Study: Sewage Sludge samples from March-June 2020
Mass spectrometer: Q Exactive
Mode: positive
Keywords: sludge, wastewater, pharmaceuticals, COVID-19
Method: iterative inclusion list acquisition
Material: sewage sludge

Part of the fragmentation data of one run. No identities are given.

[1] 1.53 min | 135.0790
84.032(13)
93.045(100)
94.053(98)
135.079(85)

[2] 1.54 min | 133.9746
64.928(86)
84.081(6)
92.950(4)
99.006(11)
102.022(34)
105.954(6)
110.072(4)
120.033(29)
123.964(100)

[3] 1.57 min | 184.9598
84.960(10)
116.972(9)
117.980(20)
120.981(4)
136.996(44)
155.007(70)
161.969(5)
164.991(100)
174.976(5)
183.002(5)

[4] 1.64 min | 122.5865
70.066(12)
72.938(5)
77.009(5)
84.081(12)
90.948(8)
100.025(100)
108.959(6)
118.035(77)

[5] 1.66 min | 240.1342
84.960(56)
102.971(21)
120.981(16)
178.971(4)
206.966(13)
216.950(26)
230.045(5)
234.961(100)

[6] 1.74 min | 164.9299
62.983(29)
86.097(1)
103.095(1)
104.993(1)
121.106(2)
164.930(100)

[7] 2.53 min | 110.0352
55.030(10)
68.936(8)
68.943(18)
71.965(5)
75.914(7)
82.040(9)
82.066(9)
85.008(8)
87.005(100)
93.046(7)
96.010(29)
96.880(6)
100.025(44)
105.004(92)
110.035(49)

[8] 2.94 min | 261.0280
86.097(100)
148.060(13)
174.992(10)
193.002(30)

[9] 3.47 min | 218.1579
67.088(6)
70.066(15)
72.082(100)
73.085(57)
118.127(7)
172.153(8)
218.158(13)

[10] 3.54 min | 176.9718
92.011(4)
132.045(7)
132.081(11)
146.960(5)
160.076(100)

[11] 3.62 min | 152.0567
56.065(3)
72.056(3)
107.960(9)
110.841(3)
152.057(100)

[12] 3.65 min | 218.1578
56.058(4)
72.082(100)
73.085(66)
119.090(5)
172.153(5)
218.159(13)

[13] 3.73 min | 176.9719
132.045(4)
132.081(11)
160.076(100)

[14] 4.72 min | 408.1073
55.935(6)
59.037(4)
80.062(4)
90.948(9)
108.959(5)
116.964(6)
134.974(14)
180.008(20)
189.992(29)
203.972(6)
208.003(100)
232.002(26)
238.049(5)
250.014(10)
277.921(5)
290.044(37)
323.926(4)

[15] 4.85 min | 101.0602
55.055(100)
59.050(33)
83.050(21)
101.060(38)

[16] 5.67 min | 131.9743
69.071(4)
86.097(100)
90.904(10)

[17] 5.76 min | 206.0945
119.069(7)
133.084(4)
145.084(12)
146.060(15)
147.063(54)
160.095(8)
171.063(5)
189.074(100)

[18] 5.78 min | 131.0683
71.930(21)
72.938(6)
85.077(7)
87.004(7)
88.004(5)
89.940(8)
90.056(4)
97.010(5)
107.951(39)
108.959(6)
125.961(100)
131.068(94)

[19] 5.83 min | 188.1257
118.065(25)
144.081(21)
146.060(100)
170.060(8)

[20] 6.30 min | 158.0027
97.008(36)
106.992(19)
125.003(100)

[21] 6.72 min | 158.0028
97.008(32)
106.992(13)
125.003(100)

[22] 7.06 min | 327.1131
57.071(95)
67.055(5)
67.936(5)
109.102(7)
127.112(31)
164.093(100)
165.096(6)
253.217(5)

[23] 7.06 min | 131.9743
86.097(100)
90.904(15)
90.948(4)
108.914(5)
108.959(5)
122.019(6)
126.925(5)
131.974(5)

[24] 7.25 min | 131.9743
62.930(5)
69.071(4)
86.097(100)
90.904(22)
97.009(8)
99.004(13)
122.019(16)
126.925(5)

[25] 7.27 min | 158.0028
69.071(4)
97.008(29)
106.992(15)
125.002(100)

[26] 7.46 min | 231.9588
74.025(12)
83.986(7)
88.040(52)
89.048(17)
96.103(6)
103.035(7)
106.986(17)
142.911(9)
151.983(14)
152.991(100)

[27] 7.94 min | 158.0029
97.008(33)
106.992(15)
125.003(100)

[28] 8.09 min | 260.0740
69.071(14)
75.894(5)
86.097(10)
101.035(9)
125.041(5)
129.982(6)
157.097(10)
196.153(16)
260.074(100)

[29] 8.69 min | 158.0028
97.008(34)
106.992(18)
125.003(100)

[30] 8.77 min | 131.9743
86.097(100)
88.005(8)
90.904(19)
97.010(20)
98.008(6)
99.003(6)
108.914(8)
121.966(7)
122.019(12)
126.924(5)
131.974(6)

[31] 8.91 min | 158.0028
97.008(40)
106.992(16)
125.003(100)

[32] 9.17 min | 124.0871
83.061(4)
90.948(5)
95.050(18)
96.053(100)
124.087(56)

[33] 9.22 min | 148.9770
60.002(10)
65.039(21)
73.049(11)
93.034(13)
108.149(13)
111.044(13)
121.029(100)
137.985(13)

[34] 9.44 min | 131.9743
62.930(7)
86.097(100)
90.904(36)
99.004(9)
108.914(5)
121.966(6)
122.019(20)
126.924(8)
131.974(5)

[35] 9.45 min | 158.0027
97.008(41)
106.992(14)
125.003(100)

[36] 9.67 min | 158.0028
78.998(5)
97.008(39)
106.992(12)
125.003(100)

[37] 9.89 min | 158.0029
97.008(31)
106.992(19)
125.003(100)
130.065(5)

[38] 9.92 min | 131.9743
62.930(5)
72.082(4)
72.938(5)
86.097(100)
88.005(5)
90.904(31)
90.948(6)
98.008(7)
99.004(11)
108.914(5)
121.966(8)
122.019(17)
126.925(12)

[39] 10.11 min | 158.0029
86.097(8)
97.008(28)
106.992(12)
125.003(100)

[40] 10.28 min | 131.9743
51.972(4)
62.930(4)
69.071(6)
86.097(100)
88.005(8)
89.003(5)
90.904(30)
90.949(7)
92.011(6)
97.010(20)
98.008(9)
99.004(6)
106.015(7)
121.966(8)
122.019(15)
125.961(5)
126.924(10)
131.974(6)

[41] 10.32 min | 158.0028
86.097(4)
97.008(37)
106.992(16)
125.003(100)

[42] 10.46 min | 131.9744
62.930(5)
72.082(4)
86.097(100)
90.904(26)
92.013(4)
97.010(13)
98.008(7)
99.004(6)
108.914(5)
108.958(4)
113.964(6)
121.967(7)
122.019(16)
126.925(10)
131.974(4)

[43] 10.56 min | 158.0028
97.008(34)
106.993(15)
125.003(100)

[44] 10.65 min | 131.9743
69.071(4)
86.097(100)
90.904(22)
92.011(7)
97.010(14)
98.008(6)
99.004(14)
106.015(4)
107.026(9)
113.964(5)
115.965(4)
117.096(4)
121.966(10)
122.019(23)
126.925(8)

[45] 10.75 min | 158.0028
97.008(33)
106.992(17)
125.003(100)

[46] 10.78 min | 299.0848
75.914(6)
146.136(6)
213.048(12)
255.095(65)
299.084(100)

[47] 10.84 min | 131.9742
62.930(4)
86.097(100)
90.904(30)
90.948(7)
97.009(10)
99.004(22)
121.966(12)
122.019(32)
125.961(8)
126.924(11)

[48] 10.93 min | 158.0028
97.008(41)
106.992(17)
125.003(100)

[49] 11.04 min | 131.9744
62.930(6)
69.071(5)
72.938(5)
86.097(100)
90.904(27)
90.948(5)
97.010(5)
99.004(9)
108.914(6)
108.958(4)
113.964(5)
121.966(9)
122.019(13)
126.925(8)

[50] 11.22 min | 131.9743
62.930(8)
72.082(4)
86.097(100)
90.904(28)
90.948(4)
97.010(5)
99.004(6)
108.914(4)
121.966(9)
122.019(14)
126.925(8)
128.931(5)
131.975(6)

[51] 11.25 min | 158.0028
78.998(4)
97.008(38)
106.992(17)
125.003(100)

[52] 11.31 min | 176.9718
89.039(12)
117.034(39)
135.044(7)
145.028(100)
149.060(24)
163.038(4)

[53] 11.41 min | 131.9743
62.930(5)
69.071(4)
72.082(5)
86.097(100)
90.904(30)
90.948(5)
92.009(6)
97.010(7)
99.004(5)
107.951(4)
108.915(8)
121.966(5)
122.019(10)
126.925(8)

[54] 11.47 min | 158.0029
97.008(34)
106.992(15)
125.003(100)

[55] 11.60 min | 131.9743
62.930(4)
69.071(5)
72.082(5)
72.938(8)
86.097(100)
90.904(32)
97.010(13)
99.004(12)
108.914(5)
121.966(9)
122.020(11)
126.924(11)

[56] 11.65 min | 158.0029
97.008(29)
106.992(15)
125.003(100)

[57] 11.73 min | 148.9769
62.979(11)
76.956(12)
121.028(100)

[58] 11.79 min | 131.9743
62.930(7)
86.097(100)
90.904(49)
99.004(7)
100.025(5)
121.966(5)
122.019(6)
126.925(12)
131.974(6)

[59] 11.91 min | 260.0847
60.075(6)
61.890(4)
75.094(4)
86.097(6)
87.075(11)
101.900(6)
129.033(7)
153.147(5)
178.115(14)
179.123(100)
213.084(97)
214.092(15)
216.084(13)
245.855(5)
260.085(18)

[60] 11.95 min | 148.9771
54.018(14)
65.039(23)
121.029(100)

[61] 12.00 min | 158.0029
97.008(32)
106.992(17)
125.003(100)

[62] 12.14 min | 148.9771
60.985(18)
65.039(43)
70.914(17)
103.870(18)
121.029(100)
121.036(21)
121.965(19)

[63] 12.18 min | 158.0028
97.008(30)
106.992(12)
125.003(100)

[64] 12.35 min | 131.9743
60.989(4)
62.930(6)
86.061(4)
86.097(100)
90.904(34)
92.013(5)
97.010(5)
99.004(7)
100.025(5)
121.967(5)
122.019(15)
125.960(6)
126.924(11)
126.961(5)

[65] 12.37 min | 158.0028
97.008(30)
106.992(15)
125.003(100)

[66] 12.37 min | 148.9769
65.040(27)
121.029(100)
121.039(18)
143.927(23)

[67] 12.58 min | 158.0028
97.008(34)
106.992(13)
125.003(100)

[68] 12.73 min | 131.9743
62.930(7)
86.097(100)
90.904(37)
92.013(6)
97.010(6)
98.008(6)
108.914(11)
108.959(7)
121.966(11)
122.020(20)
126.925(8)
131.975(6)

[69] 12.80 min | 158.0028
97.008(36)
106.992(16)
125.003(100)

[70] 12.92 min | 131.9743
62.930(14)
72.082(5)
86.097(100)
90.904(43)
97.009(9)
99.004(9)
106.015(6)
108.914(7)
121.966(8)
122.020(17)
126.925(11)
131.975(6)

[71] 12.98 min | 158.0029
97.008(34)
106.992(14)
125.003(100)

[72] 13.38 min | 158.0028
97.008(33)
106.992(15)
125.003(100)

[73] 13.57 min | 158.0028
97.008(40)
106.992(15)
125.003(100)

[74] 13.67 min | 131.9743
62.930(8)
86.097(100)
88.005(6)
90.904(37)
90.948(9)
99.004(15)
100.025(6)
113.964(6)
118.034(8)
121.966(14)
122.019(23)
126.924(13)
131.974(7)
